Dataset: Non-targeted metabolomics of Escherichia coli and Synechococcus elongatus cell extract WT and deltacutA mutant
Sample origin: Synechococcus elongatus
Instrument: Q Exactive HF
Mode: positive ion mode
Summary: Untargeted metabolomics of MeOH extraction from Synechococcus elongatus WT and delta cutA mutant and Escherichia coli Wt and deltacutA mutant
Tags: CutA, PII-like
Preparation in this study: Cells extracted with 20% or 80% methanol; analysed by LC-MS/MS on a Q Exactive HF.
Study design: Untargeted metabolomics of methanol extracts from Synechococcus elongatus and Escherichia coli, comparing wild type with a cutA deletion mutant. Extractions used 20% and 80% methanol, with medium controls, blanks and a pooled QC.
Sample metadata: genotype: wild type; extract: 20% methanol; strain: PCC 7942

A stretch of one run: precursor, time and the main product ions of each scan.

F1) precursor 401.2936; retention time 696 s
74.097,999
126.843,22
183.162,136
183.972,22
217.085,130
300.741,22
303.317,46
309.178,23
401.288,32

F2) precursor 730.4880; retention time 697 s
57.993,36
61.011,33
74.097,975
89.016,35
93.098,34
111.116,35
147.186,126
183.162,999
185.160,208
219.960,117
303.325,40
362.032,33
403.294,37
406.400,35
478.462,43
548.332,35

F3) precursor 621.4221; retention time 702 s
67.933,26
74.097,999
147.186,110
183.162,551
185.159,119

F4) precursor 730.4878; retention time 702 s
74.097,999
147.186,126
160.841,26
183.162,941
185.159,188
245.981,28
292.229,50
303.340,54

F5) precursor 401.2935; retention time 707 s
74.097,999
147.185,49
183.162,106
193.146,20
231.822,22
303.317,34
391.466,25

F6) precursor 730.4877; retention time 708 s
74.097,999
89.899,25
147.186,118
183.162,770
185.159,101
216.774,201
292.227,54
303.318,60
308.951,27
403.289,45

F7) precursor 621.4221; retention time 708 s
74.097,999
83.077,25
147.186,98
172.172,21
183.162,567
185.159,127
202.887,22
223.105,24
310.831,24

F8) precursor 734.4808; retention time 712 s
72.916,68
74.097,999
147.185,121
174.020,69
183.162,551
185.159,636
563.900,70
723.656,70

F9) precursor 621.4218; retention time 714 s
74.097,999
147.186,108
183.162,549
185.159,131
235.026,26
303.316,66
325.097,25
408.750,34
491.779,29
601.039,30

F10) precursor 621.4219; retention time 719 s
74.097,999
147.186,101
148.828,23
183.162,552
185.159,119
303.314,44
303.347,34
377.957,23
406.373,21

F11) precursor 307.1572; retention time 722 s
194.997,50
196.976,55
197.011,288
198.991,250
210.991,91
212.971,49
213.006,443
214.986,639
225.043,154
229.001,999
230.980,78
231.016,41
232.996,185
239.059,158
241.039,183
247.011,254
248.992,53
252.210,43
255.054,113
257.033,253
275.044,68
307.158,123

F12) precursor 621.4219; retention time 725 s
74.097,999
147.186,103
159.821,24
170.091,21
183.162,505
185.159,127
303.310,32
303.342,33
337.807,26
463.744,22
593.345,26
618.934,23

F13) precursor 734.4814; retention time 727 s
74.097,999
109.920,61
147.186,167
183.162,531
185.159,607
218.791,214
363.730,57
469.180,64
490.792,60
610.488,60
700.965,63

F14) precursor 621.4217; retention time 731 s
57.071,21
74.097,999
147.185,90
183.162,551
185.159,127
303.321,25

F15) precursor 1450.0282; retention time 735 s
127.039,22
243.084,33
311.259,30
313.274,25
467.261,98
495.293,321
497.309,162
723.501,895
749.362,31
749.517,999
749.678,24

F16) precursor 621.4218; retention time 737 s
74.097,999
147.186,110
183.162,515
185.159,154
249.808,21
303.326,54
327.894,22
466.176,20

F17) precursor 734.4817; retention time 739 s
74.097,999
147.185,129
183.162,383
185.159,455
217.853,261

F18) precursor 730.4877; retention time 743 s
57.071,21
62.921,21
74.097,999
86.901,21
104.939,20
147.186,142
183.162,932
185.159,167
259.758,22
276.177,25
292.227,53
294.224,30
303.343,85
401.293,23
403.288,25
550.246,23
723.411,33

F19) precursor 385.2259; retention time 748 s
56.965,89
97.935,31
131.002,75
149.012,136
158.854,31
167.023,41
293.178,323
303.319,52
303.356,37
306.275,31
311.149,67
311.189,999
329.200,85
330.391,36
334.205,58
385.223,44

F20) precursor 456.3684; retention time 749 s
70.073,48
104.052,54
104.060,56
137.008,91
153.004,138
155.019,214
171.014,999
197.066,295
392.749,53

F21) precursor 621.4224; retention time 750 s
74.097,999
147.185,102
183.162,492
185.160,146
303.325,81
424.830,31

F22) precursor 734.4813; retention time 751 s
74.097,999
147.186,117
183.162,416
185.159,460
303.307,97
303.345,109
568.468,57

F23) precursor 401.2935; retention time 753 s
74.097,999
147.185,41
183.162,113

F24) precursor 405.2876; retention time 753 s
74.097,999
94.069,62
185.160,61
217.949,111
217.974,248
233.202,55

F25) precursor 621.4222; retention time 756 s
57.071,27
74.097,999
147.185,117
183.162,550
185.160,120

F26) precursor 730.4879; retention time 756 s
73.969,27
74.097,999
147.185,162
183.162,980
185.159,156
217.918,22
223.093,52
292.225,45
391.166,30
401.776,28

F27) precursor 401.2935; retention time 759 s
74.097,999
91.934,22
147.185,32
183.162,116
303.339,23

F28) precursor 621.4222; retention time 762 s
74.097,999
147.185,88
183.162,460
185.159,120
261.227,25
303.337,49
339.036,24
415.212,20

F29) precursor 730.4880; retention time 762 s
74.097,967
147.186,147
182.033,26
183.162,999
185.159,183
204.979,24
251.867,23
292.229,44
303.317,77
403.291,35
674.710,29

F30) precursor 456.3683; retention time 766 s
116.054,60
153.003,203
155.019,223
171.014,999
194.029,66
197.066,372
201.961,65
359.260,62
428.343,63
433.359,64

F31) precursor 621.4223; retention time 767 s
74.097,999
78.000,23
147.186,108
183.162,492
185.159,127
216.769,170
303.310,26
303.342,30
381.111,22
421.202,23

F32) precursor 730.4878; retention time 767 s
67.971,25
74.097,999
109.060,27
113.943,35
147.185,173
183.162,925
185.159,191
204.243,32
292.226,75
294.227,35
303.305,30
303.338,63
308.883,32
389.794,30
403.288,33
478.487,31

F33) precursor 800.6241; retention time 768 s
57.070,163
74.097,999
91.066,42
99.100,43
219.187,77
219.213,127
468.411,47
547.541,43
716.194,54

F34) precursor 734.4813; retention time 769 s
64.049,57
74.097,999
89.114,58
147.185,95
160.154,64
183.162,549
185.159,490
294.222,72
338.310,63
538.331,65
547.876,61

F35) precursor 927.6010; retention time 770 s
73.029,67
103.065,63
123.860,47
217.266,345
277.204,57
303.313,67
347.095,82
405.139,66
620.929,57
659.356,196
665.674,58
671.356,95
765.548,85
766.762,54
927.601,999

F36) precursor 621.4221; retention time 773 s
74.097,999
147.185,93
183.162,442
185.159,103
201.821,26
303.308,49

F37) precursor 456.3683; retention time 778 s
58.985,65
91.113,65
129.071,61
153.004,287
155.019,160
171.014,999
197.066,405
398.172,70

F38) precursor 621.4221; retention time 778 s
74.097,999
147.185,126
183.162,525
183.801,21
185.158,149
201.768,27
229.159,26
242.156,25
301.026,22
303.325,63
335.386,29
446.063,24
463.817,21
537.022,25

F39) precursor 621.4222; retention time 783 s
52.979,34
63.044,27
68.942,29
74.097,999
147.186,70
183.162,595
185.160,155

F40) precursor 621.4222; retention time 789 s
74.097,999
75.029,29
107.140,27
116.899,30
138.129,34
147.186,115
183.162,553
185.159,145
216.770,245
267.935,34
303.342,44

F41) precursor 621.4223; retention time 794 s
59.955,31
74.097,999
75.085,34
144.856,33
147.186,129
183.162,644
185.160,185
216.770,290
229.228,38
239.130,45
303.316,53
306.360,38
553.510,37

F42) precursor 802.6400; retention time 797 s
57.070,223
74.097,999
74.907,67
219.200,122
513.599,62

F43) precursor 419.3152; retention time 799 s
55.969,30
57.071,462
61.999,31
71.086,836
85.102,406
149.023,999
303.337,92

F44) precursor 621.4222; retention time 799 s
74.097,999
147.185,92
169.818,23
183.162,578
185.159,154
216.756,96
216.783,112
224.887,25
303.338,52
548.381,26

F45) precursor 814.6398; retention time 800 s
57.071,131
74.097,999
81.907,31
134.160,30
217.025,233
266.082,35
303.318,51
322.182,33
528.185,34
532.157,34
619.974,32
640.173,30

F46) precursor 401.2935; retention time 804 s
57.071,49
74.097,999
147.185,23
183.161,103
218.205,103
303.330,35
378.326,25

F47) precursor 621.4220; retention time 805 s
66.998,26
74.097,999
147.185,71
172.112,31
174.221,32
183.162,526
185.159,125
217.755,106
217.781,76
303.342,40

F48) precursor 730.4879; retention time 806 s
74.097,999
147.185,153
178.784,47
183.162,840
185.159,155
219.108,138
219.134,83
303.331,83
552.574,58
598.002,46

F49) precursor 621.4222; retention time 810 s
74.097,999
80.113,34
147.186,106
156.990,34
161.103,40
183.162,460
185.160,130
216.773,270
303.336,88
557.319,39

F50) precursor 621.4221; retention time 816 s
74.097,999
129.978,44
147.185,94
183.162,525
185.159,127
265.180,50
270.833,41
279.732,41
588.680,44
616.412,50

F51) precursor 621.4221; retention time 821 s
74.097,999
117.133,45
147.185,117
183.162,485
185.159,103
216.774,350
220.197,36
303.324,96
336.239,38
543.231,54
